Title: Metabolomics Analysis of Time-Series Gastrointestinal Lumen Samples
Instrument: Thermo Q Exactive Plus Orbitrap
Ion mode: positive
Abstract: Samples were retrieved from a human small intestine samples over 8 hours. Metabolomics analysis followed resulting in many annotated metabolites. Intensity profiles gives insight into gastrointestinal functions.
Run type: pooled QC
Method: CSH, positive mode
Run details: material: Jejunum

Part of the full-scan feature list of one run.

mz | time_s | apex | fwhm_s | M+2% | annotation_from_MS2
902.8211 | 658 | 2.2e7 | 5 | 24 | TG 54:3, C57H104O6 [M+NH4]+
931.8559 | 658 | 2.3e6 | 5 | 13 |
907.7764 | 661 | 8.7e6 | 6 | 21 | C57H104O6 [M+Na]+
369.3529 | 661 | 6.7e6 | 4 | 3 | C27H45+
972.9000 | 661 | 3.8e6 | 5 | 24 |
930.8525 | 661 | 3.8e6 | 5 | - |
149.0239 | 661 | 2.9e6 | 4 | - | C8H5O3+
986.9157 | 661 | 2.8e6 | 6 | 23 |
668.6369 | 661 | 2.2e6 | 4 | 9 |
673.5923 | 661 | 1.4e6 | 3 | 16 |
141.0009 | 663 | 5.6e6 | 2 | - |
131.1629 | 663 | 1.2e6 | 7 | - |
149.0239 | 667 | 2.4e6 | 12 | - | C8H5O3+
869.8367 | 668 | 8.0e6 | 5 | 16 |
874.7921 | 668 | 5.9e6 | 5 | 17 |
939.9153 | 668 | 2.2e6 | 5 | 18 |
897.8684 | 668 | 1.6e6 | 5 | 20 |
953.9313 | 668 | 1.6e6 | 5 | 20 |
890.7657 | 668 | 9.5e5 | 6 | 25 |
214.1023 | 668 | 1.3e6 | 34 | - |
131.1633 | 675 | 1.1e6 | 3 | - |
413.2678 | 677 | 8.6e6 | 46 | 4 |
430.9154 | 677 | 1.3e6 | 253 | - |
131.1629 | 678 | 1.3e6 | 11 | - |
141.0009 | 680 | 6.0e6 | 22 | - |
397.3841 | 680 | 1.1e6 | 3 | 14 |
362.9277 | 680 | 1.1e6 | 248 | - |
149.0239 | 681 | 2.7e6 | 11 | - | C8H5O3+
909.7922 | 681 | 2.3e6 | 4 | 19 |
904.8369 | 681 | 2.2e6 | 4 | 25 | TG 54:2, C57H106O6 [M+NH4]+
214.1018 | 687 | 1.2e6 | 18 | - |
727.6394 | 687 | 1.3e6 | 6 | - |
158.0277 | 688 | 1.8e7 | 108 | - |
149.0239 | 688 | 2.6e6 | 5 | - | C8H5O3+
367.3373 | 688 | 1.7e6 | 5 | - |
214.0858 | 696 | 2.1e6 | 3 | - |
149.0239 | 697 | 2.5e6 | 6 | - | C8H5O3+
429.2418 | 698 | 9.6e5 | 14 | - |
226.9523 | 700 | 2.7e6 | 279 | - |
236.0728 | 701 | 1.5e6 | 48 | - |
1436.3173 | 708 | 3.1e6 | 6 | 58 |
1432.3684 | 709 | 2.9e7 | 4 | - |
729.6546 | 709 | 9.0e6 | 6 | 15 |
794.7782 | 709 | 1.8e6 | 5 | - |
1435.3786 | 709 | 1.5e6 | 4 | - |
159.1489 | 709 | 1.0e6 | 4 | - |
724.6995 | 709 | 1.1e8 | 4 | 15 | CE 22:1, C49H86O2 [M+NH4]+
391.2857 | 709 | 2.8e7 | 55 | 4 |
752.7313 | 709 | 4.2e6 | 5 | 16 |
243.2117 | 709 | 1.5e6 | 4 | - |
181.1714 | 709 | 1.2e6 | 4 | - |
369.3529 | 710 | 2.4e8 | 4 | 4 | C27H45+
1076.0198 | 710 | 3.5e6 | 5 | 42 |
161.1331 | 710 | 1.5e6 | 5 | - | C12H17+
147.1174 | 710 | 1.4e6 | 4 | - |
808.7937 | 710 | 1.2e6 | 5 | 23 |
1414.3401 | 710 | 1.1e6 | 4 | 79 |
1431.3651 | 710 | 2.7e7 | 4 | - |
1433.3716 | 710 | 1.5e7 | 4 | - |
175.1488 | 710 | 1.1e6 | 5 | - |
795.7817 | 710 | 1.0e6 | 5 | - |
159.0375 | 710 | 9.9e5 | 4 | - |
149.0239 | 711 | 5.5e6 | 10 | - | C8H5O3+
158.0277 | 712 | 1.8e7 | 20 | - |
413.2678 | 716 | 7.3e6 | 20 | 4 |
436.3437 | 716 | 5.0e6 | 47 | - |
131.1629 | 716 | 1.3e6 | 14 | - |
131.1634 | 721 | 1.2e6 | 2 | - |
149.0239 | 722 | 4.2e6 | 3 | - | C8H5O3+
139.1235 | 722 | 9.3e5 | 11 | - | C8H15N2+
435.3234 | 723 | 9.8e5 | 49 | - |
158.0277 | 724 | 1.9e7 | 12 | - |
149.0239 | 725 | 4.3e6 | 6 | - | C8H5O3+
296.2597 | 728 | 1.2e6 | 75 | - | C18H34NO2+
214.1489 | 729 | 9.3e5 | 17 | - |
149.0239 | 731 | 4.5e6 | 4 | - | C8H5O3+
214.1008 | 731 | 1.3e6 | 51 | - |
141.0010 | 734 | 6.3e6 | 50 | - |
214.1020 | 734 | 1.4e6 | 66 | - |
149.0239 | 736 | 4.8e6 | 5 | - | C8H5O3+
282.2803 | 737 | 1.8e6 | 40 | - | FA 18:1 amide, C18H35NO [M+H]+
149.0239 | 739 | 5.1e6 | 23 | - | C8H5O3+
225.2101 | 740 | 1.1e6 | 38 | - |
216.9235 | 740 | 9.9e5 | 49 | - |
369.3529 | 743 | 2.4e7 | 2 | 4 |
1045.0096 | 743 | 8.3e6 | 2 | 30 |
1049.9649 | 743 | 3.1e6 | 3 | 29 |
1115.0882 | 743 | 2.9e6 | 2 | 35 |
1129.1037 | 743 | 2.1e6 | 2 | 34 |
1027.9826 | 743 | 2.0e6 | 2 | 24 |
659.6364 | 743 | 1.5e6 | 2 | 12 |
1073.0397 | 743 | 1.1e6 | 2 | 36 |
159.0116 | 744 | 2.6e6 | 54 | - |
214.0810 | 745 | 1.5e6 | 26 | - |
280.2646 | 745 | 1.3e6 | 55 | - | C18H34NO+
478.3909 | 745 | 2.1e7 | 50 | - | C29H52NO4+
480.3974 | 745 | 1.3e6 | 50 | - |
214.0858 | 747 | 2.8e6 | 4 | - |
125.1078 | 750 | 9.8e5 | 11 | - | C7H13N2+
492.4066 | 752 | 1.4e7 | 49 | 6 |
